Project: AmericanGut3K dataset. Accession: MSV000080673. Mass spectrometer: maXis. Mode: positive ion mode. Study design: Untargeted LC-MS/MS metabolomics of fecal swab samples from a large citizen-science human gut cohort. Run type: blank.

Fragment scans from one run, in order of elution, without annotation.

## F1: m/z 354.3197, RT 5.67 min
- vs (50-100%): 331.3016,354.3200
- s (15-50%): 95.0165,117.0722,313.2912,332.3004,349.3098
- m (4-15%): 75.0269,79.0215,93.0355,107.0505,111.1152,131.0902,135.0827,147.0835,314.2884,339.2276,350.3158

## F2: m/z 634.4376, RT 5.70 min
- vs (50-100%): 335.2178
- s (15-50%): 319.2245,320.2250,321.2402,336.2220,337.2317
- m (4-15%): 133.0841,162.0534,209.1298,249.1839,271.1559,307.2143,323.2535,338.1778,338.2386,339.2163,367.2600,632.3945

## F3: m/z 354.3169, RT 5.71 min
- vs (50-100%): 331.3022,354.3178
- s (15-50%): 95.0158,117.0733,131.0882,313.2932,332.3090,349.3131
- m (4-15%): 75.0258,93.0378,107.0521,113.0264,127.0946,147.0948,149.0945,181.1968,339.2294,350.3172

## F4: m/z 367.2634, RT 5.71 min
- vs (50-100%): 367.2624
- m (4-15%): 122.9415,125.0782,157.0645,184.9656,193.1927,207.1759,227.1288,251.2785,278.2281,297.2556,324.3435,349.3151,349.3452,351.2743,352.2837,365.2287,365.2682

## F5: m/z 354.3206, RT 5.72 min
- vs (50-100%): 331.3018,354.3162
- s (15-50%): 95.0157,117.0724,313.2948,332.3056,349.3160
- m (4-15%): 77.0044,79.0227,93.0368,107.0522,131.0882,147.0843,149.0929,159.1186,333.2965,350.3188
- w (0-4%): 75.0263

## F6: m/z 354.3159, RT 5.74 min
- vs (50-100%): 331.3029,354.3193
- s (15-50%): 313.2922,332.3062,349.3130
- m (4-15%): 75.0267,77.0051,79.0196,85.1029,95.0163,117.0739,131.0886,136.0856,147.0858,149.1001,314.2945,333.3123,350.3167

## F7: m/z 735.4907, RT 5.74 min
- vs (50-100%): 735.4848
- s (15-50%): 161.1310,375.2495,381.2387,385.2688,437.1946
- m (4-15%): 102.0685,191.0883,291.2323,357.2794,381.2669,384.2603,389.2773,395.2927,427.2504,437.2568,465.3023,677.3969

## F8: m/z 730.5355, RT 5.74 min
- vs (50-100%): 383.2590,727.4608
- s (15-50%): 367.2587,381.2458,384.2598,385.2704,684.7061,728.4699,730.5282
- m (4-15%): 135.0819,159.1144,175.1317,230.9934,299.1897,339.1157,355.2195,727.3840,728.3885

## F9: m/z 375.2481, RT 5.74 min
- vs (50-100%): 375.2490
- s (15-50%): 95.0868,323.2356
- m (4-15%): 97.0983,125.0964,167.0640,170.1915,173.0668,183.1784,190.9950,191.0761,192.0251,199.0820,227.2008,237.2425,276.2705,297.2398,341.2478

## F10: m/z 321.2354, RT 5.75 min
- vs (50-100%): 319.2255,321.2388
- w (0-4%): 89.0610,95.0854,279.2342,311.7344,319.2819,319.3252

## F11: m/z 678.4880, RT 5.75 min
- vs (50-100%): 319.2275,367.2647,381.2434,383.2563
- s (15-50%): 89.0596,123.0387,265.8339,291.2303,320.2303,321.2437,333.2067,335.2229,337.2431,342.2758,382.2472,399.2375,561.3414,621.3626

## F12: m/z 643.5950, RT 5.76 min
- vs (50-100%): 171.0123,643.5872
- s (15-50%): 155.0186,172.0165,319.2292,321.2446,368.2726,391.3055,640.4110
- m (4-15%): 101.0602,191.1278,268.3042,323.2528,332.2654,346.2710,349.2442,392.3081,641.3355

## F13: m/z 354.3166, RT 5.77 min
- vs (50-100%): 331.3027,354.3199
- s (15-50%): 75.0269,93.0377,117.0750,313.2935,332.3062,349.3150,350.3162
- m (4-15%): 77.0062,95.0152,131.0887,149.1000,153.0926,295.2788,314.2963,333.3104,339.2407

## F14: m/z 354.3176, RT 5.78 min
- vs (50-100%): 331.3018,354.3166
- s (15-50%): 95.0157,117.0731,313.2978,332.3046,349.3130
- m (4-15%): 77.0055,79.0210,93.0340,97.1020,107.0525,131.0881,147.0831,149.1062,333.3008,335.2874,350.3143

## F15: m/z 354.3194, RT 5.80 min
- vs (50-100%): 331.3024,354.3179
- s (15-50%): 117.0732,131.0881,149.0972,313.2928,332.3073,349.3128
- m (4-15%): 75.0275,93.0376,95.0154,97.1015,107.0513,113.0248,135.0831,147.0849,335.2927,350.3166

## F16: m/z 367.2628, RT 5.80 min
- vs (50-100%): 367.2631
- s (15-50%): 365.2768
- m (4-15%): 83.0874,95.0157,117.0738,129.0942,136.0114,136.0463,143.0540,177.1290,201.1922,237.1865,263.2033,281.2414,283.0683,291.2861,351.2461,365.2277

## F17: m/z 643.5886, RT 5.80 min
- vs (50-100%): 171.0128,643.5880
- s (15-50%): 155.0162,172.0144,321.2360,391.3044,407.3021,640.4158,641.4124
- m (4-15%): 173.0096,295.7047,319.2221,391.2314,408.3051,477.3814,640.3365,640.5616,641.3380

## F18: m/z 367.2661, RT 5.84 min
- vs (50-100%): 367.2644
- m (4-15%): 137.1342,306.2093,352.2506,365.2584
- w (0-4%): 140.0845,149.0214,171.1132,173.1353,174.1270,183.1146,281.0970,283.2253,326.2560,332.2958,335.2897,347.2170,365.2041

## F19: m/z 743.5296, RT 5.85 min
- vs (50-100%): 383.2567
- s (15-50%): 367.2572,381.2428,384.2641,399.2510,741.4153
- m (4-15%): 112.9057,121.0987,382.2475,385.2549,397.1824,397.2345,397.2631,398.1847,400.2556,568.3088,740.3951,741.4652

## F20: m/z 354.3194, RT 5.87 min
- vs (50-100%): 331.3020
- s (15-50%): 93.0371,131.0908,313.2934,332.3062,349.3104,354.3185
- m (4-15%): 75.0261,77.0070,79.0217,95.0153,113.0260,117.0734,121.0706,135.0850,147.0785,149.1024,350.3083

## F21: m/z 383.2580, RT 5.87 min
- vs (50-100%): 383.2580
- s (15-50%): 381.2425
- m (4-15%): 263.2425,349.2770,349.6690,381.3253
- w (0-4%): 77.0059,78.0065,125.0210,125.0439,128.1165,181.0823,225.1806,229.1146,283.1653,285.2059,374.2463,381.1143

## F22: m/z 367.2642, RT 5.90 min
- vs (50-100%): 367.2631
- m (4-15%): 227.1266,365.2527
- w (0-4%): 117.0937,123.1149,136.0389,164.1128,165.0969,218.9957,227.1838,229.1241,231.0226,292.2406,293.2423,305.1992,333.3086,344.2571,355.2216

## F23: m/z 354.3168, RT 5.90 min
- vs (50-100%): 331.3035,354.3181
- s (15-50%): 75.0266,93.0359,95.0168,113.0287,117.0724,313.2959,332.3070,349.3151
- m (4-15%): 77.0067,99.0617,131.0878,139.0796,147.0837,149.1021,339.2312,350.3190

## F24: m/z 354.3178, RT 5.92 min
- vs (50-100%): 331.3021,354.3180
- s (15-50%): 95.0147,313.2909,332.3037,349.3166
- m (4-15%): 75.0269,77.0060,93.0364,113.0279,117.0746,121.0660,131.0885,135.0804,145.1064,314.2913,333.3059,350.3201

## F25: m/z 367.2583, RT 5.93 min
- vs (50-100%): 367.2630
- m (4-15%): 142.8530,203.1471,365.2520
- w (0-4%): 81.0333,115.0256,165.0980,192.1797,201.1227,227.1284,238.2101,284.2904,285.8342,304.1781,307.2646,350.3459,355.2281,365.1691

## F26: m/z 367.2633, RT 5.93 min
- vs (50-100%): 367.2653
- m (4-15%): 227.1273
- w (0-4%): 123.1183,125.0248,136.0449,143.0438,149.1333,165.1606,221.1521,223.2044,261.2533,321.2448,345.2935,347.3018,365.2120,365.2498,365.3055,365.3511

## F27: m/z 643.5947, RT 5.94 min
- vs (50-100%): 171.0144,643.5920
- s (15-50%): 153.0016,155.0180,172.0139,173.0096,391.3041,393.3133,407.2986,641.4041,641.5617
- m (4-15%): 133.0879,165.0914,189.0236,321.2322,327.2670,344.7757,640.5643

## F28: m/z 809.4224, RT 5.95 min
- vs (50-100%): 279.1630,482.3430,509.2916,629.3740,689.3951,749.4033,751.4053,805.4644,807.4590,807.5352
- s (15-50%): 195.1384,451.2887,509.3438,511.2992,513.3370,613.3475,690.3690,755.3920

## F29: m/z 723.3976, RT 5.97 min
- vs (50-100%): 381.2441,723.3935
- s (15-50%): 367.2664,382.2498,383.2538,603.3480,721.3905
- m (4-15%): 133.0818,133.1012,225.1627,368.2682,380.2498,384.2787,483.3073,501.2776,601.3545,665.3685,721.4712

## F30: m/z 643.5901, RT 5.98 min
- vs (50-100%): 171.0140,643.5886
- s (15-50%): 155.0197,391.3078
- m (4-15%): 131.0658,153.0011,172.0107,173.0104,319.2220,320.2340,347.2514,349.2723,369.2793,407.3020,409.2929,522.3267,640.5622,641.3530
